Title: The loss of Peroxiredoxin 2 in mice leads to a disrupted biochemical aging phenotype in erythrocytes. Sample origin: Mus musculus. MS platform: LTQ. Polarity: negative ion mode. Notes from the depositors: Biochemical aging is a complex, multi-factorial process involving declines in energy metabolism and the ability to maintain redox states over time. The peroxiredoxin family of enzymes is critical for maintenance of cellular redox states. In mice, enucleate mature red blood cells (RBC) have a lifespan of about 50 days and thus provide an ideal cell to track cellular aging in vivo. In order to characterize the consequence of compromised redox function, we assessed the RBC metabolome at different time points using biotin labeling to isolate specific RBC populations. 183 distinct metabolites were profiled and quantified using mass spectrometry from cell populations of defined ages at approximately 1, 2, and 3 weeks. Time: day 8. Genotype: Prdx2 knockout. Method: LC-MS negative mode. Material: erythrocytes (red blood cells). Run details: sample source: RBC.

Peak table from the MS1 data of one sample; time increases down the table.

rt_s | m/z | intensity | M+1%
347 | 495.4 | 4.9e3 | -
347 | 263.3 | 4.4e3 | -
347 | 541.3 | 3.9e3 | -
347 | 654.7 | 3.2e3 | -
347 | 387.3 | 3.1e3 | -
348 | 622.7 | 8.6e3 | -
348 | 692.4 | 7.1e3 | -
348 | 889.9 | 6.3e3 | -
348 | 632.8 | 4.8e3 | -
348 | 744.4 | 3.1e3 | -
348 | 799.2 | 2.9e3 | -
348 | 354.7 | 7.6e3 | -
348 | 692.7 | 6.1e3 | -
348 | 374.7 | 5.9e3 | -
348 | 693.9 | 5.5e3 | -
348 | 709.3 | 5.4e3 | -
348 | 302.5 | 4.5e3 | -
348 | 391.2 | 4.4e3 | -
348 | 361.4 | 4.2e3 | -
348 | 218.2 | 2.4e3 | -
348 | 236.3 | 1.1e4 | -
348 | 383.3 | 9.7e3 | -
348 | 259.0 | 9.6e3 | -
348 | 779.1 | 9.2e3 | -
348 | 464.3 | 9.1e3 | -
348 | 606.4 | 6.8e3 | -
348 | 300.3 | 6.8e3 | -
348 | 838.6 | 5.7e3 | -
348 | 604.3 | 5.5e3 | -
348 | 210.3 | 5.4e3 | -
348 | 188.2 | 5.2e3 | -
348 | 412.8 | 5.1e3 | -
348 | 429.4 | 3.8e3 | -
348 | 668.5 | 3.8e3 | -
349 | 741.5 | 1.3e4 | -
349 | 506.0 | 1.1e4 | -
349 | 233.2 | 1.0e4 | -
349 | 496.4 | 9.9e3 | -
349 | 497.3 | 8.4e3 | -
349 | 610.8 | 6.7e3 | -
349 | 676.8 | 6.7e3 | 64
349 | 483.2 | 4.8e3 | -
349 | 640.7 | 4.7e3 | -
349 | 491.3 | 3.5e3 | -
349 | 699.8 | 2.9e3 | -
349 | 501.5 | 2.7e3 | -
349 | 499.3 | 2.6e3 | -
349 | 507.7 | 8.4e3 | -
349 | 394.3 | 7.4e3 | -
349 | 818.2 | 5.7e3 | -
349 | 289.2 | 4.4e3 | -
349 | 266.8 | 4.2e3 | -
349 | 598.3 | 2.9e3 | -
350 | 451.4 | 1.2e4 | -
350 | 420.5 | 1.0e4 | -
350 | 464.5 | 8.0e3 | -
350 | 556.9 | 6.8e3 | -
350 | 476.5 | 6.7e3 | -
350 | 695.6 | 6.5e3 | -
350 | 678.8 | 5.6e3 | -
350 | 863.5 | 5.0e3 | -
350 | 508.3 | 4.6e3 | -
350 | 539.5 | 3.9e3 | -
350 | 455.4 | 3.6e3 | -
350 | 142.2 | 3.5e3 | -
350 | 842.2 | 3.5e3 | -
350 | 688.5 | 3.2e3 | -
350 | 646.7 | 1.2e4 | -
350 | 535.9 | 1.0e4 | -
350 | 691.7 | 8.4e3 | -
350 | 595.9 | 7.7e3 | -
350 | 709.6 | 6.8e3 | -
350 | 651.8 | 6.0e3 | -
350 | 416.3 | 5.7e3 | -
350 | 191.2 | 5.3e3 | -
350 | 292.5 | 4.9e3 | -
350 | 818.6 | 4.9e3 | -
350 | 609.5 | 4.9e3 | -
350 | 349.3 | 4.1e3 | -
350 | 287.2 | 4.0e3 | -
350 | 736.6 | 3.7e3 | -
350 | 360.3 | 3.7e3 | -
350 | 810.7 | 3.5e3 | -
350 | 616.8 | 3.4e3 | -
350 | 905.5 | 3.3e3 | -
350 | 382.4 | 3.1e3 | -
351 | 887.1 | 1.3e4 | -
351 | 858.3 | 1.2e4 | -
351 | 637.9 | 9.8e3 | -
351 | 327.2 | 7.6e3 | -
351 | 635.6 | 7.4e3 | -
351 | 722.7 | 7.3e3 | -
351 | 505.6 | 7.2e3 | -
351 | 889.4 | 6.8e3 | -
351 | 694.2 | 6.0e3 | -
351 | 461.4 | 6.0e3 | -
351 | 597.5 | 5.9e3 | -
351 | 817.5 | 5.1e3 | -
351 | 780.0 | 4.4e3 | -
351 | 462.2 | 4.3e3 | -
351 | 196.2 | 4.3e3 | -
351 | 280.4 | 4.1e3 | -
351 | 703.8 | 3.8e3 | -
351 | 342.3 | 3.8e3 | -
351 | 708.8 | 5.3e3 | -
351 | 206.3 | 5.3e3 | -
351 | 441.3 | 4.8e3 | -
351 | 439.2 | 4.3e3 | -
351 | 706.6 | 4.1e3 | -
351 | 605.4 | 3.4e3 | -
351 | 562.6 | 3.3e3 | -
351 | 503.5 | 3.2e3 | -
351 | 719.6 | 1.1e4 | -
351 | 848.0 | 1.1e4 | -
351 | 519.5 | 9.9e3 | -
351 | 395.4 | 6.2e3 | -
351 | 723.5 | 5.9e3 | -
351 | 843.5 | 5.6e3 | -
351 | 689.0 | 4.6e3 | -
351 | 642.4 | 4.1e3 | -
351 | 837.5 | 3.9e3 | -
351 | 491.6 | 2.9e3 | -
352 | 775.6 | 1.1e4 | -
352 | 746.5 | 1.1e4 | -
352 | 882.2 | 1.1e4 | -
352 | 325.3 | 1.1e4 | -
352 | 807.4 | 8.3e3 | -
352 | 666.5 | 7.3e3 | -
352 | 421.4 | 7.0e3 | -
352 | 326.5 | 6.6e3 | -
352 | 413.0 | 5.7e3 | -
352 | 680.7 | 5.1e3 | -
352 | 693.4 | 4.9e3 | -
352 | 154.2 | 4.9e3 | -
352 | 869.1 | 4.8e3 | -
352 | 376.4 | 4.4e3 | -
352 | 931.4 | 3.9e3 | -
352 | 415.5 | 3.6e3 | -
352 | 366.4 | 3.6e3 | -
352 | 822.9 | 2.9e3 | -
352 | 686.2 | 2.9e3 | -
352 | 794.4 | 1.2e4 | -
352 | 419.6 | 1.0e4 | -
352 | 436.4 | 6.7e3 | -
352 | 623.7 | 6.7e3 | -
352 | 690.9 | 6.0e3 | -
352 | 806.6 | 4.6e3 | -
352 | 437.4 | 4.5e3 | -
352 | 843.3 | 4.5e3 | -
352 | 391.4 | 4.0e3 | -
352 | 735.5 | 3.9e3 | -
352 | 680.3 | 3.9e3 | -
352 | 583.5 | 3.7e3 | -
352 | 218.2 | 3.0e3 | -
353 | 644.6 | 8.2e3 | -
353 | 373.4 | 7.4e3 | -
353 | 694.4 | 6.4e3 | -
353 | 348.4 | 6.4e3 | -
353 | 507.4 | 5.4e3 | -
353 | 563.9 | 5.3e3 | -
353 | 611.0 | 4.7e3 | -
353 | 429.2 | 4.5e3 | -
353 | 830.0 | 4.4e3 | -
353 | 823.4 | 3.7e3 | -
353 | 904.5 | 3.6e3 | -
353 | 235.2 | 3.0e3 | -
353 | 889.1 | 1.2e4 | -
353 | 399.2 | 7.2e3 | -
353 | 625.7 | 4.8e3 | -
353 | 710.2 | 4.4e3 | -
353 | 816.5 | 3.7e3 | -
353 | 435.5 | 3.0e3 | -
353 | 464.1 | 1.0e4 | -
353 | 411.6 | 9.1e3 | -
353 | 849.3 | 6.6e3 | -
353 | 482.4 | 6.6e3 | -
353 | 608.5 | 5.4e3 | -
353 | 626.7 | 4.7e3 | -
353 | 398.1 | 4.4e3 | -
353 | 611.5 | 4.2e3 | -
353 | 654.8 | 4.0e3 | -
353 | 471.0 | 3.9e3 | -
353 | 426.4 | 3.3e3 | -
353 | 676.6 | 3.1e3 | -
353 | 683.2 | 3.1e3 | -
354 | 401.4 | 1.1e4 | -
354 | 731.2 | 7.1e3 | -
354 | 704.5 | 4.9e3 | -
354 | 571.3 | 4.1e3 | -
354 | 542.7 | 3.9e3 | -
354 | 240.3 | 3.5e3 | -
354 | 194.2 | 3.5e3 | -
354 | 675.7 | 3.4e3 | -
354 | 569.8 | 9.2e3 | -
354 | 839.5 | 8.3e3 | 61
354 | 879.7 | 7.9e3 | -
354 | 639.7 | 7.2e3 | -
354 | 358.5 | 4.4e3 | -
354 | 438.4 | 4.2e3 | -
354 | 452.4 | 4.1e3 | -
